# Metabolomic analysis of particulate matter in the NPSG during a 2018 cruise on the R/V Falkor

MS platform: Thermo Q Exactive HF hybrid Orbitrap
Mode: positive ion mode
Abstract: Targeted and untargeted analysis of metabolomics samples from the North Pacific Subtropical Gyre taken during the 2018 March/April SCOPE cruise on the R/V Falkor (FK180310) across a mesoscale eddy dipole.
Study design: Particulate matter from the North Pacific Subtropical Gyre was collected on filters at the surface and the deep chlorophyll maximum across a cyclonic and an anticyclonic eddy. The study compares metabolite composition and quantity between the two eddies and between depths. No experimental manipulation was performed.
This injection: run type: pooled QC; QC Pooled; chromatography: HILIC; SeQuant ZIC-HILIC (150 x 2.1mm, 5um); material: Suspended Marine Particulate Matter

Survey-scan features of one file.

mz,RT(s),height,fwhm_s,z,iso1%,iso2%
140.079,368,5.2e4,15,-,-,-
185.117,369,1.8e5,410,-,-,-
141.031,369,8.7e4,32,-,-,-
179.143,369,7.9e4,153,-,-,-
161.100,369,7.0e4,15,-,-,-
141.054,369,6.9e4,34,-,-,-
288.217,369,5.3e4,9,-,-,-
230.175,371,6.5e4,20,-,-,-
176.092,371,1.1e5,55,-,-,-
258.170,371,6.6e4,42,-,-,-
147.080,372,5.4e4,10,-,-,-
300.181,373,7.5e4,82,-,-,-
347.145,375,2.3e5,21,-,-,-
122.072,375,7.2e4,132,-,-,-
103.051,375,7.2e4,21,-,-,-
119.069,375,6.5e4,23,-,-,-
420.223,375,6.1e4,11,-,-,-
149.082,375,5.7e4,5,-,-,-
284.149,375,5.7e4,13,-,-,-
355.174,375,5.6e4,11,-,-,-
218.103,376,6.4e4,32,-,-,-
105.045,376,5.6e4,10,-,-,-
181.086,377,1.7e5,429,-,-,-
237.112,377,6.9e4,25,-,-,-
278.212,377,6.2e4,29,-,-,-
281.175,377,5.4e4,15,-,-,-
220.118,377,5.3e4,7,-,-,-
295.190,378,6.7e4,31,-,-,-
176.128,379,1.3e5,21,-,-,-
292.139,379,8.8e4,373,-,-,-
216.123,379,7.0e4,133,-,-,-
113.071,379,6.9e4,59,-,-,-
200.128,379,6.4e4,13,-,-,-
116.118,379,5.1e4,5,-,-,-
199.097,380,2.0e5,344,-,-,-
213.112,380,1.7e5,398,-,-,-
223.133,380,1.3e5,477,-,-,-
373.094,380,1.1e5,148,-,-,-
211.097,380,8.8e4,185,-,-,-
222.149,380,6.9e4,99,-,-,-
319.195,380,6.7e4,23,-,-,-
322.223,380,6.6e4,18,-,-,-
228.131,380,6.5e4,37,-,-,-
159.117,380,6.5e4,46,-,-,-
243.159,380,5.7e4,19,-,-,-
383.205,380,5.3e4,16,-,-,-
258.134,381,1.2e5,409,-,-,-
129.091,381,1.1e5,480,-,-,-
133.101,381,1.1e5,142,-,-,-
101.080,381,6.2e4,41,-,-,-
126.092,381,6.0e4,17,-,-,-
338.181,381,5.9e4,18,-,-,-
97.040,381,5.5e4,25,-,-,-
167.071,382,1.4e5,469,-,-,-
173.081,382,5.2e4,8,-,-,-
214.108,383,7.1e4,121,-,-,-
140.021,383,6.4e4,19,-,-,-
225.079,384,9.4e4,21,-,-,-
147.092,384,7.1e4,54,-,-,-
295.153,384,6.7e4,14,-,-,-
184.105,385,6.3e4,17,-,-,-
105.044,385,5.4e4,10,-,-,-
84.081,387,5.8e4,25,-,-,-
127.112,387,5.0e4,17,-,-,-
466.265,387,4.9e4,9,-,-,-
112.051,388,1.6e5,27,-,-,-
110.060,388,1.4e5,493,-,-,-
250.129,388,1.0e5,191,-,-,-
123.007,388,9.0e4,118,-,-,-
220.118,388,7.2e4,25,-,-,-
103.051,388,6.7e4,10,-,-,-
73.077,388,6.5e4,8,-,-,-
230.175,388,6.1e4,25,-,-,-
186.113,389,2.4e5,85,-,-,-
158.081,389,1.9e5,23,-,-,-
219.989,389,7.2e4,29,-,-,-
297.050,389,7.2e4,86,-,-,-
137.060,389,6.9e4,112,-,-,-
256.155,389,5.9e4,30,-,-,-
362.181,389,5.8e4,12,-,-,-
355.174,389,5.6e4,10,-,-,-
387.200,389,5.6e4,5,-,-,-
83.015,389,4.6e4,12,-,-,-
227.092,390,5.4e4,11,-,-,-
198.113,393,7.5e4,83,-,-,-
105.045,393,5.1e4,11,-,-,-
88.040,394,6.5e4,27,-,-,-
172.181,394,5.3e4,15,-,-,-
87.056,396,6.1e4,20,-,-,-
234.134,397,2.1e5,323,-,-,-
174.113,397,1.9e5,139,-,-,-
243.123,397,1.9e5,376,-,-,-
337.206,397,1.1e5,47,-,-,-
127.050,397,7.5e4,55,-,-,-
115.123,397,7.3e4,39,-,-,-
292.212,397,6.0e4,22,-,-,-
336.238,397,5.6e4,7,-,-,-
278.196,397,5.4e4,6,-,-,-
149.060,397,5.1e4,4,-,-,-
188.092,397,4.8e4,10,-,-,-
229.144,398,2.1e5,483,-,-,-
232.118,398,7.0e4,10,-,-,-
154.050,398,6.2e4,7,-,-,-
396.223,398,6.0e4,13,-,-,-
186.160,398,5.6e4,15,-,-,-
448.254,398,5.6e4,8,-,-,-
135.030,400,1.2e5,17,-,-,-
216.107,401,5.3e4,8,-,-,-
179.054,402,5.8e4,5,-,-,-
142.055,402,5.5e4,5,-,-,-
285.144,403,8.2e4,19,-,-,-
215.065,403,6.7e4,9,-,-,-
200.128,403,6.5e4,8,-,-,-
295.190,403,6.1e4,14,-,-,-
88.040,403,6.0e4,13,-,-,-
105.044,403,5.2e4,6,-,-,-
117.103,403,5.2e4,11,-,-,-
169.069,404,7.1e4,133,-,-,-
110.035,404,5.8e4,5,-,-,-
256.079,404,7.9e4,12,-,-,-
155.070,406,1.9e5,493,-,-,-
111.040,406,5.9e4,36,-,-,-
138.028,407,7.6e4,102,-,-,-
218.103,407,6.5e4,42,-,-,-
369.190,407,5.3e4,9,-,-,-
184.097,408,7.1e4,117,-,-,-
385.184,408,7.1e4,4,-,-,-
335.190,408,6.9e4,98,-,-,-
274.129,408,5.3e4,15,-,-,-
112.087,408,5.0e4,15,-,-,-
63.064,409,1.5e5,254,-,-,-
116.119,409,6.1e4,13,-,-,-
87.056,409,5.0e4,5,-,-,-
206.139,411,8.1e4,20,-,-,-
247.167,411,6.6e4,17,-,-,-
244.118,411,6.4e4,27,-,-,-
358.222,411,6.2e4,27,-,-,-
128.071,413,8.9e4,181,-,-,-
172.181,413,5.6e4,20,-,-,-
84.081,413,5.6e4,27,-,-,-
466.265,413,5.2e4,5,-,-,-
168.069,414,1.1e5,13,-,-,-
169.050,414,8.8e4,162,-,-,-
167.054,414,7.5e4,15,-,-,-
243.159,414,5.6e4,16,-,-,-
432.260,415,6.8e4,48,-,-,-
143.070,415,6.7e4,105,-,-,-
322.223,415,4.7e4,7,-,-,-
168.102,415,1.3e5,335,-,-,-
189.124,415,8.4e4,17,-,-,-
232.118,415,6.7e4,24,-,-,-
396.223,415,5.8e4,23,-,-,-
130.967,415,5.7e4,9,-,-,-
130.050,415,5.7e4,10,-,-,-
152.047,415,5.2e4,11,-,-,-
331.175,416,6.8e4,55,-,-,-
167.143,416,6.7e4,103,-,-,-
122.032,416,6.6e4,10,-,-,-
237.112,416,6.2e4,35,-,-,-
102.067,416,5.7e4,11,-,-,-
354.052,416,5.7e4,8,-,-,-
105.074,416,5.5e4,10,-,-,-
202.108,417,8.7e4,142,-,-,-
85.029,417,6.3e4,9,-,-,-
230.175,417,5.5e4,12,-,-,-
292.212,417,5.4e4,18,-,-,-
144.085,417,5.2e4,9,-,-,-
158.154,418,1.5e5,124,-,-,-
172.097,418,1.0e5,231,-,-,-
147.984,418,8.4e4,140,-,-,-
294.155,418,8.1e4,193,-,-,-
203.092,418,6.4e4,11,-,-,-
76.076,418,6.3e4,17,-,-,-
191.107,419,7.6e4,16,-,-,-
188.092,419,5.6e4,7,-,-,-
167.047,419,5.5e4,10,-,-,-
161.133,419,5.2e4,5,-,-,-
244.191,420,6.3e4,65,-,-,-
117.103,420,5.4e4,6,-,-,-
190.108,421,2.2e5,125,-,-,-
97.040,421,5.4e4,11,-,-,-
227.091,422,5.2e4,23,-,-,-
319.195,423,5.7e4,14,-,-,-
195.975,423,4.9e4,9,-,-,-
80.132,424,1.5e5,17,-,-,-
165.062,424,8.9e4,83,-,-,-
143.067,424,6.6e4,60,-,-,-
191.074,425,1.1e5,15,-,-,-
105.045,425,5.3e4,15,-,-,-
116.119,426,5.3e4,8,-,-,-
198.124,427,1.5e5,15,-,-,-
153.077,427,4.9e4,5,-,-,-
221.023,428,7.9e4,35,-,-,-
219.990,428,7.8e4,28,-,-,-
275.149,428,7.0e4,55,-,-,-
203.092,428,5.7e4,12,-,-,-
147.092,428,5.4e4,12,-,-,-
343.174,428,5.3e4,14,-,-,-
140.004,428,4.9e4,5,-,-,-
123.117,430,2.0e5,74,-,-,-
